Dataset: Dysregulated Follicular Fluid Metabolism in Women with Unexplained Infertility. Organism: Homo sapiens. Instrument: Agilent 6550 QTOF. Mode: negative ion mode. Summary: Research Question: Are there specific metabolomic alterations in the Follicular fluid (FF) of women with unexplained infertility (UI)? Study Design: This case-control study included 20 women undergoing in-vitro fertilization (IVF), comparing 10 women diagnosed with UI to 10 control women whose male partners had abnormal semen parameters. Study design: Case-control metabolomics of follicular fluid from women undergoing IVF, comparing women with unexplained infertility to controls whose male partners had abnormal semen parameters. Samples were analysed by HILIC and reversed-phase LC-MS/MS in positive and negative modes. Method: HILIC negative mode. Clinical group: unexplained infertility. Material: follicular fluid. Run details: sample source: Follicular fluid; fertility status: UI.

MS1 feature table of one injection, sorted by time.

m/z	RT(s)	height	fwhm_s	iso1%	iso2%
273.826	528	4.2e3	120	-	-
277.822	531	1.4e3	50	-	-
128.035	535	1.7e4	27	-	-
204.970	537	5.3e3	66	-	-
112.985	538	3.6e4	94	-	-
378.918	538	7.4e3	65	9	-
384.935	540	8.0e3	59	-	-
248.960	543	2.7e4	67	5	-
154.973	545	1.0e4	63	-	-
514.893	545	4.6e3	58	-	-
520.910	549	2.6e3	56	13	-
650.868	551	1.8e3	54	-	-
362.940	555	5.5e3	77	-	-
498.915	555	2.8e3	62	-	-
168.836	562	1.4e4	299	-	-
363.943	562	1.4e3	65	-	-
277.821	565	1.4e3	47	-	-
174.828	586	7.9e3	290	-	-
170.833	591	2.0e4	300	-	-
172.830	591	1.6e4	302	-	-
134.865	598	5.7e3	436	-	-
176.826	609	2.3e3	277	-	-
145.061	624	3.1e3	25	-	-
263.103	626	9.1e3	24	17	-
171.832	635	1.8e3	225	-	-
172.991	637	2.6e3	122	-	-
176.039	637	1.5e3	25	-	-
132.867	638	5.5e3	442	-	-
291.007	638	1.7e3	38	-	-
136.862	651	2.4e3	297	-	-
259.815	656	2.3e3	225	-	-
258.921	658	1.7e3	106	-	-
236.992	665	1.9e3	44	-	-
181.049	666	4.5e3	30	15	-
223.839	666	1.4e3	106	-	-
224.996	666	1.3e3	81	-	-
323.007	667	1.4e3	38	-	-
447.054	668	3.5e3	215	-	-
194.988	678	1.7e3	22	-	-
193.035	679	1.6e3	69	-	-
230.988	680	3.6e3	89	-	-
306.996	685	1.4e3	70	-	-
190.997	685	1.4e3	39	-	-
268.992	687	1.8e3	14	-	-
308.997	687	1.7e3	53	-	-
228.991	687	1.7e3	84	-	-
373.010	687	1.6e3	88	-	-
180.989	688	4.4e3	130	-	-
267.072	688	1.7e3	24	-	-
262.994	689	1.5e3	57	-	-
247.002	690	1.6e3	24	-	-
244.985	692	1.8e3	34	-	-
190.994	692	1.6e3	21	-	-
643.243	696	1.5e3	102	46	52
169.833	698	1.9e3	100	-	-
308.098	698	1.5e3	32	-	-
257.000	698	1.5e3	28	-	-
254.986	699	3.5e3	116	-	-
291.005	699	2.1e3	45	-	-
588.331	699	1.6e3	34	-	-
249.038	699	1.5e3	39	-	-
301.046	701	3.8e3	10	10	15
130.992	701	2.4e3	134	-	-
150.022	701	1.5e3	26	-	-
564.330	702	4.7e3	39	34	-
216.989	702	2.5e3	125	-	-
236.990	702	2.1e3	62	-	-
286.994	702	1.7e3	168	-	-
294.991	702	1.4e3	16	-	-
504.309	703	1.5e3	35	-	-
194.989	704	2.0e3	79	-	-
358.995	704	1.8e3	61	-	-
326.990	705	2.2e3	70	-	-
268.996	705	1.8e3	55	-	-
240.993	705	1.6e3	11	-	-
192.989	707	4.5e3	115	-	-
228.990	707	2.0e3	45	-	-
174.040	711	1.4e4	206	-	-
147.029	711	1.7e3	37	-	-
233.007	711	1.5e3	20	-	-
218.997	711	1.3e3	34	-	-
266.988	712	2.0e3	122	-	-
262.998	712	1.5e3	23	-	-
226.995	714	2.0e3	115	-	-
292.987	714	1.5e3	33	-	-
198.999	714	1.5e3	43	-	-
276.992	715	2.4e3	106	-	-
258.993	715	1.6e3	55	-	-
341.003	716	2.0e3	97	-	-
347.222	717	1.5e3	39	-	-
291.002	719	1.9e3	27	-	-
246.999	719	1.8e3	20	-	-
280.996	719	1.7e3	49	-	-
358.993	719	1.5e3	13	-	-
301.003	719	1.3e3	16	-	-
541.333	722	7.1e3	37	19	-
480.309	723	7.2e3	37	30	-
163.000	723	2.7e3	91	-	-
133.014	723	1.4e3	135	-	-
540.331	726	2.3e4	37	-	-
130.050	726	1.8e3	150	-	-
154.992	726	1.8e3	105	-	-
233.010	726	1.7e3	30	-	-
264.991	727	1.8e3	64	-	-
228.991	727	1.7e3	34	-	-
278.988	727	1.4e3	8	-	-
277.082	728	2.7e3	22	17	-
530.301	728	2.3e3	37	38	36
351.006	731	1.5e3	12	-	-
262.994	731	1.5e3	37	-	-
308.997	733	2.1e3	85	-	-
142.992	733	1.5e3	179	-	-
242.987	734	4.5e3	124	-	-
189.001	734	2.4e3	85	-	-
358.996	734	2.0e3	32	-	-
140.995	734	1.6e3	100	-	-
231.005	734	1.5e3	9	-	-
298.995	734	1.5e3	30	-	-
265.147	735	2.4e3	100	-	-
224.996	735	2.2e3	103	-	-
145.061	735	2.1e3	25	-	-
187.006	736	3.4e4	60	-	-
107.049	736	3.8e3	59	-	-
216.087	736	2.1e3	25	-	-
274.995	736	1.9e3	140	-	-
127.039	737	4.1e3	32	-	-
244.987	737	1.8e3	14	-	-
319.002	737	1.7e3	26	-	-
258.133	737	1.6e3	20	-	-
326.994	737	1.6e3	13	-	-
212.998	737	1.5e3	70	-	-
331.001	737	1.5e3	22	-	-
196.986	737	1.4e3	18	-	-
340.999	737	1.4e3	11	-	-
204.989	738	4.1e3	111	10	-
264.994	738	1.7e3	14	-	-
252.993	738	1.3e3	52	-	-
566.345	741	2.7e3	38	-	-
136.864	741	1.8e3	42	-	-
233.005	741	1.6e3	37	-	-
324.992	741	1.3e3	10	-	-
315.002	744	1.4e3	46	-	-
188.009	745	3.0e3	53	-	-
270.984	745	1.4e3	20	-	-
333.006	747	1.4e3	34	-	-
195.102	748	1.2e4	30	14	-
318.997	748	1.6e3	115	-	-
230.994	748	1.5e3	38	-	-
147.008	748	1.5e3	14	-	-
272.995	748	1.4e3	30	-	-
151.112	748	1.4e3	24	-	-
239.092	749	2.5e4	29	13	-
236.996	749	1.8e3	42	-	-
198.996	750	1.7e3	40	-	-
169.012	753	3.8e3	99	-	-
153.868	753	3.3e3	200	-	-
216.991	753	2.6e3	44	-	-
247.040	753	1.8e3	12	-	-
162.019	753	1.6e3	185	-	-
174.832	753	1.6e3	16	-	-
306.995	757	1.5e3	13	-	-
300.999	759	1.5e3	44	-	-
383.152	759	1.3e3	28	-	-
302.990	760	1.4e3	69	-	-
129.018	761	1.3e3	96	-	-
244.986	762	1.5e3	48	-	-
261.087	765	6.5e3	66	19	-
304.991	765	1.6e3	20	-	-
230.988	765	1.3e3	26	-	-
232.986	768	2.0e3	115	-	-
401.005	768	1.5e3	72	-	-
252.992	768	1.4e3	52	-	-
282.991	768	1.4e3	9	-	-
316.998	768	1.4e3	25	-	-
311.222	770	5.1e3	53	-	-
264.993	770	2.3e3	39	-	-
199.001	770	1.9e3	34	-	-
116.927	770	1.7e3	113	-	-
240.992	770	1.6e3	117	-	-
349.006	770	1.5e3	23	-	-
356.999	770	1.4e3	70	-	-
260.730	771	1.7e3	71	-	-
284.998	771	1.6e3	81	-	-
365.010	771	1.4e3	14	-	-
200.999	771	1.3e3	24	-	-
214.996	772	2.3e3	108	-	-
247.001	772	2.1e3	54	-	-
247.040	772	1.9e3	41	-	-
147.024	772	1.7e3	12	-	-
367.158	774	3.6e3	32	-	-
242.989	774	2.1e3	29	-	-
369.000	774	1.7e3	97	-	-
315.003	774	1.6e3	19	-	-
267.068	775	2.1e3	76	-	-
212.784	775	1.6e3	91	-	-
208.988	775	1.4e3	8	-	-
250.996	775	1.3e3	76	-	-
218.778	778	1.8e3	102	-	-
258.732	778	1.5e3	78	-	-
164.997	778	1.3e3	111	-	-
214.782	779	3.0e3	102	-	-
307.000	779	1.4e3	49	-	-
339.006	779	1.4e3	14	-	-
116.995	782	2.7e3	177	-	-
125.023	782	1.7e3	161	-	-
351.004	782	1.7e3	44	-	-
246.998	783	2.0e3	21	-	-
298.996	783	1.4e3	47	-	-
226.993	784	1.4e3	48	-	-
216.780	785	2.7e3	105	-	-
155.865	785	2.3e3	181	15	-
234.994	785	1.3e3	25	-	-
182.988	786	1.6e3	99	-	-
319.000	786	1.5e3	5	-	-
247.001	787	2.2e3	30	-	-
333.001	787	1.5e3	39	-	-
197.002	790	1.3e3	8	-	-
258.990	792	1.3e3	20	-	-
248.973	793	1.3e4	159	-	-
126.019	793	4.4e3	23	-	-
200.995	793	1.4e3	30	-	-
351.003	794	1.5e3	19	-	-
208.987	794	1.5e3	52	-	-
144.030	795	3.7e3	25	-	-
182.989	795	2.2e3	38	-	-
315.002	795	1.3e3	18	-	-
568.361	797	2.6e3	60	-	-
178.815	797	1.5e3	100	-	-
254.984	798	2.6e3	52	-	-
232.985	798	1.9e3	17	-	-
282.994	798	1.5e3	23	-	-
158.987	801	2.4e3	35	-	-
152.996	802	2.6e3	95	-	-
190.996	802	1.9e3	128	-	-
135.894	803	1.4e3	108	-	-
178.994	804	2.0e3	133	-	-
264.991	804	1.7e3	39	-	-
132.992	805	1.7e3	127	-	-
128.997	807	2.9e3	77	-	-
369.172	807	2.7e3	51	-	-
222.991	807	1.4e3	13	-	-
216.993	808	1.5e3	14	-	-
220.985	809	2.1e3	149	-	-
216.990	809	1.4e3	27	-	-
319.000	810	1.3e3	17	-	-
100.945	810	1.3e3	81	-	-
170.987	812	6.3e3	30	10	-
220.986	812	2.4e3	30	-	-
374.086	814	1.3e3	19	-	-
373.081	819	4.7e3	90	-	-
174.829	819	1.7e3	38	-	-
134.893	822	1.3e4	86	-	-
417.071	822	1.1e4	102	31	-
175.042	822	5.5e3	191	-	-
136.889	822	5.1e3	109	-	-
245.045	822	4.6e3	17	26	-
146.988	822	4.4e3	17	-	-
345.087	822	3.7e3	49	-	-
290.993	822	2.8e3	13	-	-
168.835	822	2.5e3	39	-	-
147.029	822	2.3e3	47	-	-
218.989	822	2.0e3	31	-	-
177.021	822	1.4e3	34	-	-
353.049	825	5.6e4	12	20	6
448.306	825	1.5e4	12	14	-
245.048	825	1.0e4	17	11	-
325.184	825	1.0e4	33	18	9
297.153	825	1.0e4	19	16	6
311.169	825	9.8e3	24	14	-
127.039	825	8.4e3	12	-	-
267.065	825	8.1e3	15	-	-
249.038	825	8.0e3	12	-	-
343.995	825	6.9e3	13	-	-
481.281	825	6.7e3	12	36	-
111.007	825	5.8e3	19	-	-
267.123	825	4.8e3	11	-	-
449.307	825	4.5e3	15	-	-
365.267	825	4.2e3	12	-	-
412.080	825	4.0e3	14	-	-
391.284	825	3.7e3	12	30	-
292.989	825	3.2e3	83	-	-
215.056	825	3.2e3	28	-	-
202.070	825	3.1e3	16	-	-
463.341	825	3.1e3	15	-	-
212.002	825	3.1e3	17	-	-
465.354	825	2.8e3	16	-	-
465.250	825	2.7e3	13	-	-
356.994	825	2.6e3	27	-	-
194.905	825	2.6e3	13	-	-
437.326	825	2.6e3	11	-	-
229.053	825	2.6e3	15	-	-
481.352	825	2.4e3	12	-	-
467.371	825	2.3e3	16	-	-
537.416	825	2.2e3	12	-	-
339.254	825	2.2e3	13	-	-
447.276	825	2.1e3	12	-	-
489.356	825	2.0e3	12	-	-
248.041	825	2.0e3	12	-	-
145.061	825	2.0e3	14	-	-
460.291	825	1.9e3	11	-	-
445.330	825	1.9e3	12	-	-
339.200	825	1.7e3	72	-	-
115.920	825	1.5e3	123	-	-
249.088	825	1.4e3	11	-	-
308.097	825	1.4e3	13	-	-
274.050	825	1.4e3	13	-	-
113.024	825	1.3e3	28	-	-
348.084	825	1.3e3	12	-	-
174.948	830	1.3e4	17	-	-
154.946	830	9.0e3	17	-	-
156.941	830	3.9e3	16	-	-
259.920	831	1.7e3	18	-	-
336.898	831	1.7e3	15	-	-
178.050	869	2.5e3	30	-	-
353.050	881	1.4e3	22	-	-
236.919	896	1.4e3	11	-	-
166.017	910	1.5e3	24	-	-
297.153	926	1.3e3	109	-	-
152.001	936	1.7e3	23	-	-
336.899	965	3.2e3	64	-	-
394.071	971	1.9e3	65	39	-
356.994	971	1.4e3	74	-	-
232.924	973	3.7e4	44	-	-
292.891	973	7.3e3	46	19	44
249.038	973	5.4e3	45	11	13
151.014	973	1.8e3	42	-	-
366.886	973	1.6e3	34	-	-
234.920	974	3.0e4	42	-	-
208.934	974	2.4e4	40	-	-
172.958	974	1.5e4	59	-	-
247.041	974	1.5e4	43	-	-
233.924	974	5.6e3	49	-	-
235.919	974	4.6e3	38	-	-
350.081	974	2.6e3	69	-	-
216.910	974	2.0e3	49	23	-
215.004	974	1.9e3	48	-	-
310.902	974	1.9e3	38	-	-
370.869	974	1.6e3	36	-	-
115.920	974	1.6e3	71	-	-
146.987	974	1.6e3	59	-	-
345.089	974	1.5e3	33	-	-
417.064	974	1.4e3	16	-	-
286.912	975	8.4e3	42	-	-
311.168	975	5.8e3	70	25	-
214.914	975	4.2e3	53	-	-
209.934	975	3.0e3	32	-	-
155.946	975	2.2e3	51	-	-
173.957	975	1.8e3	62	-	-
132.868	975	1.8e3	23	-	-
199.003	975	1.7e3	35	-	-
175.951	975	1.7e3	58	-	-
250.996	975	1.6e3	44	-	-
186.978	975	1.6e3	29	-	-
245.094	976	9.8e5	17	14	1
124.991	976	1.7e5	16	2	4
203.082	976	7.1e4	17	12	2
201.103	976	2.6e4	17	11	-
116.050	976	2.5e4	17	-	-
154.947	976	2.0e4	65	-	-
210.931	976	1.4e4	37	14	21
288.908	976	8.2e3	33	16	31
156.942	976	6.2e3	56	-	-
106.980	976	4.2e3	16	-	-
218.994	976	4.2e3	49	-	-
136.890	976	3.5e3	72	16	-
268.901	976	3.4e3	46	-	-
194.905	976	2.7e3	67	15	13
270.898	976	2.2e3	45	-	-
303.046	976	2.1e3	27	-	-
265.147	976	1.8e3	27	-	-
116.927	976	1.7e3	62	-	-
196.985	976	1.7e3	37	-	-
287.911	976	1.6e3	34	-	-
116.036	978	3.3e4	17	-	-
248.972	978	1.7e4	70	-	-
281.069	978	7.8e3	17	17	41
236.916	978	6.1e3	50	16	15
142.066	978	5.8e3	23	12	-
130.065	978	4.3e3	20	11	-
491.193	978	3.2e3	12	43	-
176.949	978	2.5e3	63	-	-
117.047	978	2.4e3	15	-	-
274.881	978	2.4e3	47	30	-
186.974	978	1.7e3	45	-	-
248.043	978	1.6e3	51	-	-
134.893	981	9.4e3	86	-	-
286.993	981	1.4e3	45	-	-
257.924	984	2.8e3	91	-	-
242.987	984	2.2e3	38	-	-
204.989	984	2.2e3	41	-	-
228.991	984	1.5e3	36	-	-
258.921	987	9.5e3	109	-	-
182.937	987	6.0e3	16	13	50
260.917	987	2.6e3	85	-	-
314.903	987	2.2e3	79	-	-
330.919	987	1.9e3	82	-	-
116.995	987	1.8e3	45	-	-
324.992	987	1.3e3	27	-	-
134.976	987	1.3e3	52	-	-
339.015	988	1.3e4	22	27	78
